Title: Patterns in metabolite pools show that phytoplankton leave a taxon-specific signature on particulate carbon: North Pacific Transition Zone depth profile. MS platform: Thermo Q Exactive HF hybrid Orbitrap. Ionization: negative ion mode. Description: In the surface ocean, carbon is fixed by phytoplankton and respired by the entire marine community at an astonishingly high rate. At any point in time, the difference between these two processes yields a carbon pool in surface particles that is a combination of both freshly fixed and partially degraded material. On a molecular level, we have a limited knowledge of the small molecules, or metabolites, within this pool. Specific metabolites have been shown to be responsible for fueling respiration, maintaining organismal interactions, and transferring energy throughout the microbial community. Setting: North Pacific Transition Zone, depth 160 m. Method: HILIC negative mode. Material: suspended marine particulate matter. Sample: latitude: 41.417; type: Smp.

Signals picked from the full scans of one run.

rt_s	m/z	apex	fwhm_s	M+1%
236	157.015	1.6e5	43	-
236	76.969	1.4e5	5	-
241	119.034	8.7e4	6	-
242	107.035	3.7e5	17	-
242	60.975	1.8e5	8	-
242	137.940	1.8e5	48	-
243	61.027	3.4e5	88	-
243	239.140	2.6e5	31	-
243	61.008	1.7e5	11	-
243	72.992	1.4e5	16	-
245	171.066	1.2e5	5	-
248	61.027	3.4e5	13	-
248	154.087	1.9e5	57	-
249	61.003	3.5e5	12	-
249	186.007	2.4e5	14	-
249	95.979	1.1e5	8	-
250	110.975	1.4e5	12	-
251	115.075	4.4e5	49	-
251	302.035	9.0e4	5	-
252	132.056	1.3e5	5	-
252	60.974	1.9e5	23	-
253	60.948	4.2e5	88	-
254	61.004	2.1e5	23	-
254	96.959	1.0e5	10	-
255	227.580	2.1e5	11	-
256	82.953	1.7e5	7	-
257	138.019	1.5e5	25	-
257	160.911	1.1e5	19	-
259	261.097	1.9e5	16	-
259	111.019	7.8e4	5	-
260	102.055	1.3e5	28	-
260	89.023	1.2e5	8	-
261	61.009	2.6e5	62	-
263	129.091	1.7e5	161	-
263	302.036	8.7e4	7	-
266	157.050	1.8e5	33	-
266	101.023	1.5e5	32	-
267	256.237	1.8e5	133	-
269	226.054	1.2e5	8	-
270	199.170	1.0e5	11	-
272	60.974	2.0e5	22	-
272	213.073	1.1e5	10	-
273	249.971	1.5e5	82	-
273	112.998	1.3e5	71	-
274	96.959	9.7e4	10	-
275	61.027	2.9e5	9	-
275	61.010	2.1e5	11	-
275	112.985	1.2e5	6	-
276	111.019	1.2e5	16	-
277	227.580	1.4e5	7	-
277	138.019	1.0e5	5	-
278	336.328	1.1e5	5	-
279	132.056	3.8e5	17	-
279	120.056	2.3e5	15	-
279	114.935	1.7e5	12	-
280	157.015	2.1e5	28	-
282	61.027	3.1e5	9	-
282	123.055	1.9e5	23	-
282	60.979	1.8e5	26	-
282	136.051	1.4e5	11	-
283	117.928	7.2e4	9	-
284	134.046	2.3e5	19	-
284	194.076	1.7e5	36	-
285	82.040	4.5e5	7	-
285	92.024	2.4e5	12	-
285	98.024	2.0e5	17	-
285	124.051	2.0e5	17	-
285	105.045	1.8e5	8	-
285	163.062	1.2e5	6	-
285	114.019	1.2e5	8	-
286	71.013	3.7e5	35	-
286	93.000	3.0e5	9	-
286	65.013	2.6e5	8	-
286	81.045	2.0e5	21	-
286	134.035	1.7e5	8	-
286	148.051	1.5e5	15	-
286	213.073	1.2e5	20	-
286	96.959	1.0e5	9	-
287	61.027	3.3e5	21	-
287	82.029	2.4e5	15	-
287	133.051	1.4e5	7	-
288	117.018	1.6e5	17	-
289	80.916	1.2e5	14	-
290	250.037	1.0e5	12	-
291	98.966	1.3e5	16	-
294	238.109	1.9e5	46	-
296	104.042	9.0e4	10	-
297	100.039	1.1e5	15	-
298	61.027	3.3e5	25	-
298	89.023	1.5e5	6	-
299	101.035	2.0e5	52	-
299	61.005	1.6e5	16	-
299	158.008	1.1e5	12	-
300	60.980	2.2e5	17	-
301	60.957	3.5e5	13	-
301	88.003	1.3e5	49	-
303	61.010	1.6e5	18	-
304	82.040	2.3e5	23	-
304	132.056	2.3e5	12	-
305	302.035	8.2e4	8	-
306	129.055	1.4e5	20	-
307	101.023	1.4e5	21	-
307	227.202	1.4e5	19	-
308	125.899	1.3e5	10	-
309	89.023	1.4e5	6	-
310	438.808	1.4e5	6	-
311	217.836	3.5e5	7	-
312	304.771	2.3e5	5	-
312	61.998	2.2e5	24	-
312	171.066	1.1e5	20	-
313	91.029	3.0e5	7	-
313	160.911	1.2e5	15	-
314	61.009	1.9e5	8	-
315	306.769	1.3e5	8	-
317	63.991	2.6e5	13	-
317	273.077	2.2e5	11	-
317	117.937	1.5e5	15	-
317	117.018	1.3e5	37	-
317	146.965	4.1e5	15	-
317	105.935	3.6e5	26	-
317	296.798	3.5e5	13	-
317	303.766	3.3e5	13	-
317	216.830	3.2e5	15	-
317	435.805	2.3e5	22	-
317	285.800	1.4e5	11	-
318	130.930	3.5e5	17	-
318	301.768	2.2e5	14	-
318	227.579	2.1e5	13	-
318	250.892	2.0e5	7	-
319	248.894	4.4e5	7	-
319	305.764	2.3e5	10	-
319	132.929	2.0e5	5	-
319	348.870	1.8e5	24	-
319	383.733	1.7e5	10	-
319	283.802	1.2e5	8	-
320	207.865	4.3e5	11	-
320	196.866	3.6e5	11	-
320	515.772	1.8e5	14	-
320	417.839	1.5e5	10	-
321	125.899	2.9e5	9	-
321	346.872	2.1e5	26	-
321	385.731	1.2e5	7	-
322	437.803	2.2e5	24	-
322	107.933	1.5e5	29	-
323	194.868	3.3e5	14	-
323	517.770	2.0e5	19	-
324	96.959	2.8e5	16	-
324	227.575	2.3e5	38	-
324	88.003	1.0e5	13	-
325	60.957	2.9e5	11	-
325	430.835	2.2e5	20	-
325	226.054	1.3e5	9	-
326	61.004	2.3e5	11	-
326	338.910	1.8e5	17	-
326	157.015	1.7e5	19	-
326	100.039	1.3e5	27	-
326	101.023	1.1e5	30	-
327	160.911	1.4e5	10	-
327	293.177	6.8e4	8	-
328	125.899	3.1e5	12	-
328	127.896	1.5e5	18	-
329	91.039	4.1e5	17	-
329	89.023	1.7e5	36	-
329	249.970	1.2e5	12	-
330	61.027	3.3e5	45	-
330	284.268	1.9e5	71	-
330	72.992	1.6e5	8	-
330	158.911	1.2e5	7	-
330	129.055	1.2e5	21	-
331	98.966	9.3e4	9	-
332	98.024	1.5e5	45	-
332	206.047	1.3e5	17	-
333	110.035	1.2e5	9	-
334	71.013	1.2e5	6	-
334	213.073	1.2e5	28	-
334	302.035	9.5e4	5	-
336	178.081	1.9e5	27	-
337	102.055	1.3e5	18	-
337	88.003	1.2e5	12	-
338	187.061	8.9e4	8	-
339	300.980	1.9e5	5	-
339	562.875	1.4e5	13	-
339	115.939	1.2e5	9	-
339	132.929	8.5e4	9	-
339	180.094	4.1e5	22	-
339	135.097	1.8e5	28	-
340	81.045	1.5e5	12	-
341	112.998	1.1e5	14	-
342	60.976	2.2e5	10	-
343	180.090	1.8e5	25	-
343	96.976	1.3e5	21	-
343	158.008	1.2e5	20	-
344	82.960	1.1e5	9	-
345	164.035	1.4e5	6	-
345	207.865	1.2e5	15	-
345	107.933	9.2e4	8	-
348	111.019	2.1e5	28	-
348	250.037	1.0e5	14	-
348	226.054	1.0e5	16	-
349	562.874	1.0e5	5	-
